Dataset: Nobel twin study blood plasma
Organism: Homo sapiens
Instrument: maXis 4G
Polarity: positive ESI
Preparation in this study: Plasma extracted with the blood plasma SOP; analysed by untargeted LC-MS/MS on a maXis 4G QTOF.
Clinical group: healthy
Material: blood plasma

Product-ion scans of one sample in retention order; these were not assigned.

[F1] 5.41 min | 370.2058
strong (>30%): 370.202
medium (5-30%): 116.071 123.086 161.129 178.084 179.112 194.024 211.072 221.135 245.077 263.153 264.175 268.935 278.198 303.106 311.186 327.038 355.268

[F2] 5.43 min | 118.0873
strong (>30%): 118.086
medium (5-30%): 76.934

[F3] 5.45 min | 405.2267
strong (>30%): 405.228
medium (5-30%): 85.064 99.045 100.086 121.067 125.007 184.083 194.122 249.143 257.950 271.140 277.068 294.961 295.339 301.170 349.260 403.179 403.208

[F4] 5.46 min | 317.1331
strong (>30%): 299.139 300.139
medium (5-30%): 101.023 117.069 118.066 121.102 135.091 148.070 163.090 189.074 197.105 206.104 212.136 254.125 256.272 261.089 299.098 309.043

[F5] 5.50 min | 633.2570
strong (>30%): 299.141 633.259
medium (5-30%): 103.095 182.061 211.089 225.105 226.100 239.119 255.113 267.115 286.137 300.142 327.137 347.027 429.150 459.341 478.759 614.258

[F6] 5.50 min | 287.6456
strong (>30%): 104.108 112.993 162.948 184.077 240.102 279.144
medium (5-30%): 81.068 95.086 98.038 125.003 154.941 167.046 180.959 230.186 244.091 246.020 265.104 270.139

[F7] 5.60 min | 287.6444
strong (>30%): 118.921 184.075 212.153 240.099
medium (5-30%): 93.070 111.119 134.107 140.983 166.062 180.959 181.025 204.108 207.099 208.003 214.131 219.972 244.103 245.015

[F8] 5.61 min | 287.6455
strong (>30%): 104.109 162.947 165.173 184.077 184.975 185.992 191.120 207.121 240.097 267.945 279.144 282.086
medium (5-30%): 86.064 125.005 165.147 181.009 195.951 207.979

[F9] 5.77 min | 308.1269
strong (>30%): 308.129
weak (<5%): 129.001 129.069 135.084 151.067 153.164 184.073 189.015 207.138 213.069 215.036 227.098 237.153 238.105 243.140 287.843 289.255 293.044

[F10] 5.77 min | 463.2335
strong (>30%): 184.073 191.110 287.201 288.204 463.236
medium (5-30%): 95.012 125.003 141.019 149.061 159.030 163.076 165.091 192.107 205.123 217.121 245.146 367.143 461.302

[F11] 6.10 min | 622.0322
strong (>30%): 622.028
medium (5-30%): 212.921 227.926 228.909 285.954 477.990 540.006
weak (<5%): 183.989 190.917 201.158 202.007 247.932 287.954 289.947 290.944 331.958 521.123 607.254

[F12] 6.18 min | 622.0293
strong (>30%): 622.031
medium (5-30%): 125.995 255.212 393.978 413.990 437.195 438.197 449.255 540.000
weak (<5%): 212.913 245.933 256.223 273.231 287.941 289.944 291.938 311.953 558.004

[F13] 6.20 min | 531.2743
strong (>30%): 119.086
medium (5-30%): 120.090 133.066 263.130 531.276
weak (<5%): 91.055 117.071 118.086 134.071 135.080 177.096 243.099 261.113 264.135 307.125 397.200 398.206 415.217

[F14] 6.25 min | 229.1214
strong (>30%): 229.122
medium (5-30%): 76.955 109.072 122.107 124.084 141.037 145.926 148.087 151.147 159.967 161.025 163.148 186.093 187.049 192.184 203.026 210.089 210.123

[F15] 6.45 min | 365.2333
strong (>30%): 365.234
medium (5-30%): 91.055 115.076 125.020 141.061 169.102 175.074 210.112 214.143 223.138 225.054 228.132 290.031 297.103 308.174 325.074 333.214 334.845

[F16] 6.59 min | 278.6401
strong (>30%): 104.108 116.987 119.085 124.976 136.936 154.944 165.038 167.045 174.158 184.073 209.083 211.072 212.104 221.221 240.100 264.824 265.140 277.056

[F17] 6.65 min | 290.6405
strong (>30%): 81.069 104.109 105.067 131.003 162.946 184.075 240.090 275.016
medium (5-30%): 93.072 112.993 118.922 119.016 123.120 125.000 181.019 219.872 248.867 265.135

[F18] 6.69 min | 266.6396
strong (>30%): 104.106 112.992 118.921 136.933 167.046 184.075 228.981
medium (5-30%): 97.104 131.003 158.041 162.946 169.028 185.075 192.957 198.969 210.970 216.981 224.106

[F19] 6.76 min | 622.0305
strong (>30%): 622.027
medium (5-30%): 245.940 269.937 361.278 475.998 540.005
weak (<5%): 120.076 184.072 228.909 270.923 283.018 288.924 325.169 336.948 371.226 413.980 478.017 558.017

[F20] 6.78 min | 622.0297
strong (>30%): 361.274 622.030
medium (5-30%): 104.107 107.091 203.178 229.923 362.276 540.006
weak (<5%): 80.059 119.089 210.921 225.929 227.926 351.925 353.951 476.000 477.986 619.277

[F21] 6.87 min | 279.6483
strong (>30%): 86.098 125.001 184.076 240.100
medium (5-30%): 104.106 110.977 112.992 136.932 154.940 162.948 166.065 180.958 181.029 185.079 198.968 210.970 240.043 241.108

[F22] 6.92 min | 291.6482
strong (>30%): 104.106 125.000 184.075 240.101
medium (5-30%): 86.097 105.069 112.991 118.921 131.003 136.932 162.949 166.063 180.958 181.027 198.970 241.105 249.186 283.143

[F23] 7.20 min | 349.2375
strong (>30%): 349.235
medium (5-30%): 125.001 147.083 150.977 155.108 221.128 228.067 273.115 297.911 299.202 301.213 317.003 317.198 328.126 331.224 339.242 347.225 347.259

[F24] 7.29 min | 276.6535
strong (>30%): 107.093 112.991 123.116 184.077 185.081 191.021 192.958 196.922 196.950 237.145 268.147
medium (5-30%): 157.870 157.921 167.046 228.981 240.107 244.017 257.991

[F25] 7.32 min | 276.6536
strong (>30%): 81.069 95.088 109.103 113.100 125.095 127.079 136.932 139.035 166.921 177.033 178.999 180.958 181.117 184.077 198.972 210.972 230.992 240.100

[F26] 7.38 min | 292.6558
strong (>30%): 104.108 136.930 162.946 184.074
medium (5-30%): 86.099 112.992 118.923 139.032 168.012 180.954 198.969 210.970 213.005 214.064 240.095 259.044 261.007 263.126

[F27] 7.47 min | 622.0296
strong (>30%): 622.029
medium (5-30%): 168.003 203.057 212.915 267.935 283.018 289.943 339.289 540.005 580.805
weak (<5%): 180.907 266.112 278.086 300.144 416.966 432.294 534.288 619.371

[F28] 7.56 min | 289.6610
strong (>30%): 184.074 237.993 240.100
medium (5-30%): 104.107 118.921 125.007 136.933 166.064 223.101 225.014 252.954 256.028 258.004 265.256 272.993 280.137 283.125 284.027

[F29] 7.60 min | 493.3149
strong (>30%): 493.315
medium (5-30%): 104.108 184.074
weak (<5%): 86.098 125.001 127.037 140.074 185.076 199.100 203.092 258.108 259.115 313.280 343.223 477.324 478.325 485.823 491.360

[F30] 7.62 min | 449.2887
strong (>30%): 449.288
medium (5-30%): 387.324 401.354 429.339 447.316 447.348
weak (<5%): 131.088 147.081 184.067 199.097 217.095 296.919 327.182 329.280 346.229 384.339 388.334 430.356

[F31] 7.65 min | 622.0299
strong (>30%): 622.032
medium (5-30%): 104.105 167.941 168.968 224.989 245.948 252.929 339.283 371.992 393.972 443.218 450.751 507.045 531.179 540.009 575.254 618.256 620.326

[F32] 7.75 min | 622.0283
strong (>30%): 622.029
medium (5-30%): 104.109 455.989 474.914 540.018
weak (<5%): 125.991 157.012 166.024 287.953 351.961 390.980 463.783 478.245 492.741 540.988 557.324 603.398 620.426

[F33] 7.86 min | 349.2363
strong (>30%): 349.237
medium (5-30%): 89.061 95.060 99.081 133.067 133.087 137.097 156.936 166.063 195.121 209.086 230.998 241.082 257.202 287.239 299.134 338.242 347.222

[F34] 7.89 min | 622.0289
strong (>30%): 622.032
medium (5-30%): 104.107 184.074 184.968 227.928 248.919 267.937 289.947 301.139 351.960 413.972 443.124 455.991 540.016 558.015 620.427
weak (<5%): 327.166 475.991

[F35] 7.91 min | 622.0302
strong (>30%): 622.031
medium (5-30%): 104.107 166.065 184.075 245.934 246.920 267.947 270.919 283.027 304.121 310.941 351.961 475.265 475.987 540.005 561.276 620.252 620.440

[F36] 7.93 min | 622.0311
strong (>30%): 622.029
medium (5-30%): 181.027 184.074 283.025 311.941 329.961 341.303 455.990 540.012
weak (<5%): 185.074 186.989 225.984 254.923 269.935 289.945 301.138 513.833 545.634

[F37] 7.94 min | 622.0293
strong (>30%): 622.029
medium (5-30%): 229.920 283.018 290.930 310.944 341.308 387.232 413.972 477.989 540.009
weak (<5%): 243.944 252.936 288.930 291.933 351.961 475.992 558.059 620.375

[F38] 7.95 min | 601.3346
strong (>30%): 184.073 341.308 598.385
medium (5-30%): 104.105 239.113 313.150 342.310 343.310 598.273 599.396
weak (<5%): 85.064 124.998 241.131 267.276 315.153 517.200 583.256 599.282

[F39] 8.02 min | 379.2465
strong (>30%): 379.246
medium (5-30%): 159.115 176.161 179.041 180.965 183.943 185.133 195.069 199.109 231.214 233.125 255.145 256.885 263.169 297.010 341.110 360.247 377.265

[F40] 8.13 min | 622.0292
strong (>30%): 622.030
medium (5-30%): 184.074 265.008 283.025 341.309 429.341 443.254 461.263 475.982 620.398
weak (<5%): 125.993 208.967 247.942 249.931 331.944 357.060 558.008 558.036

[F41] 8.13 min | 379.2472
strong (>30%): 379.248
medium (5-30%): 83.082 167.971 209.116 260.014 277.219 289.230 319.147 377.180 377.228 377.264
weak (<5%): 144.111 146.973 180.093 188.113 239.873 293.178 335.184

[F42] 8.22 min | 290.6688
strong (>30%): 79.055 87.000 91.052 93.073 104.107 119.089 121.103 135.117 158.042 163.160 180.955 184.074 211.970 239.992 245.105 254.952 254.995 280.057

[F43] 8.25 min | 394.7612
strong (>30%): 162.947 291.171
medium (5-30%): 116.998 119.085 135.006 137.139 176.038 184.077 291.263 299.675 300.174 334.869 335.093 346.124 387.250 392.310 393.164 393.207

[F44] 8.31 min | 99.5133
strong (>30%): 88.005 97.010
medium (5-30%): 76.017 96.009

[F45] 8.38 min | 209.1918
strong (>30%): 209.194
medium (5-30%): 81.072 93.071 97.103 98.061 126.067 131.072 133.104 143.999 150.021 163.071 173.108 183.029 191.180 192.186 200.807 203.061 207.015

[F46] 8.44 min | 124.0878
strong (>30%): 124.088
medium (5-30%): 97.952

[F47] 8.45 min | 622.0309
strong (>30%): 622.033
medium (5-30%): 104.108 186.966 229.920 246.923 267.938 287.952 331.954 436.981 505.210 511.408 540.007 619.445
weak (<5%): 223.244 269.937 367.251 584.362 620.451

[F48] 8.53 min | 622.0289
strong (>30%): 622.031
medium (5-30%): 125.002 184.075 225.934 269.934 478.002 540.008
weak (<5%): 204.973 227.935 245.933 248.923 267.938 290.928 300.201 309.241 311.947 337.237 466.035

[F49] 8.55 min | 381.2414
strong (>30%): 381.241
medium (5-30%): 267.207 361.266 379.212
weak (<5%): 85.103 93.071 113.061 148.978 150.027 184.075 251.105 255.119 310.841 318.246 321.835 345.277 377.826 379.257

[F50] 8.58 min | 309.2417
strong (>30%): 309.243
medium (5-30%): 81.069 93.070 99.082 145.067 156.890 177.121 197.087 211.163 237.173 239.113 242.142 248.877 251.093 269.164 279.127 297.167 307.212

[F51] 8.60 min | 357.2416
strong (>30%): 357.242
medium (5-30%): 319.267 355.226 355.285
weak (<5%): 117.076 119.085 131.087 149.127 163.152 169.114 173.059 259.272 261.096 294.228 295.226 299.268 332.304 349.679

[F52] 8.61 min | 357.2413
strong (>30%): 357.242
medium (5-30%): 355.282
weak (<5%): 77.011 95.085 108.050 122.074 123.084 171.114 243.203 261.027 294.250 311.890 314.298 319.260 332.303 339.227 341.246 355.215

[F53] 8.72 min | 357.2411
strong (>30%): 357.242
weak (<5%): 101.111 120.080 121.100 161.095 199.150 200.145 206.120 212.255 223.119 243.947 267.210 298.258 317.244 326.245 339.225 355.224 355.282

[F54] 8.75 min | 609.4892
strong (>30%): 609.488
medium (5-30%): 111.082 115.077 119.086 131.085 157.102 184.077 185.134 187.118 207.121 211.155 225.166 305.215 314.269 317.247 527.436 545.442 578.482

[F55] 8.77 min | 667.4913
strong (>30%): 357.241
medium (5-30%): 184.080 333.243 358.244
weak (<5%): 185.077 251.031 296.785 306.998 320.994 334.244 359.221 359.246 363.267 381.241 397.264 507.703 580.677 586.007

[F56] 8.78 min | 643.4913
strong (>30%): 333.242
medium (5-30%): 184.076 334.247
weak (<5%): 83.009 122.971 187.141 211.068 226.878 273.122 281.141 284.303 332.337 357.239 422.158 427.666 462.371 569.295 584.137

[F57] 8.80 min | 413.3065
strong (>30%): 413.312
medium (5-30%): 107.086 143.083 147.121 161.137 165.089 167.107 183.133 195.117 201.157 251.040 259.199 264.270 326.782 343.227 344.113 348.779 395.289

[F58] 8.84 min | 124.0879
strong (>30%): 124.087
medium (5-30%): 84.962

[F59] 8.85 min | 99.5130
strong (>30%): 78.999 88.006 96.009 97.013
medium (5-30%): 76.932 89.004 96.961

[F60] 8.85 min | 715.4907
strong (>30%): 357.244 381.242
medium (5-30%): 184.075 358.240 382.244 383.254
weak (<5%): 301.097 334.982 359.259 366.317 381.182 381.296 384.261 397.301 478.334 507.346 678.247 713.579
